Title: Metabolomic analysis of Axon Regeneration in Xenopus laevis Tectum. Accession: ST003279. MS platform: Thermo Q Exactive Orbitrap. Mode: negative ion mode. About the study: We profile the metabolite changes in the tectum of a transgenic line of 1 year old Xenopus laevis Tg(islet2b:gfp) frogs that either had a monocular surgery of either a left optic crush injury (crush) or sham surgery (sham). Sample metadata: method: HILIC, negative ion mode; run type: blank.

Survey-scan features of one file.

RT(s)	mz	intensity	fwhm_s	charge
712	191.855	3.0e3	8	-
712	316.948	3.0e3	8	-
712	136.909	2.9e3	5	-
712	137.008	2.7e3	5	-
712	236.096	2.5e3	6	-
712	196.947	2.4e3	6	-
712	179.902	2.3e3	8	-
712	157.872	2.2e3	5	-
712	88.003	2.1e3	5	-
712	192.928	2.0e3	6	-
712	135.075	2.0e3	5	-
712	305.963	1.9e3	5	-
712	250.112	1.9e3	8	-
712	171.870	1.8e3	8	-
712	264.935	1.8e3	8	-
712	383.158	1.8e3	6	-
712	126.935	1.7e3	8	-
712	182.022	1.6e3	8	-
712	188.933	1.6e3	13	-
712	168.875	1.6e3	6	-
712	250.884	1.6e3	6	-
712	96.921	1.6e3	6	-
712	441.681	1.5e3	6	-
712	125.872	1.4e3	5	-
712	114.989	1.4e3	6	-
712	177.844	1.4e3	8	-
712	115.003	1.3e3	8	-
712	325.185	1.1e3	19	-
712	209.061	1.1e3	16	-
712	209.004	1.0e3	14	-
712	238.858	9.9e2	13	-
712	306.919	9.6e2	9	-
712	145.050	7.8e2	19	-
712	311.169	6.8e2	16	-
712	192.051	5.6e2	19	-
712	162.818	4.0e2	12	-
714	244.985	4.2e3	56	-
714	169.928	1.3e3	19	-
714	91.026	1.0e3	17	-
714	312.973	8.6e2	34	-
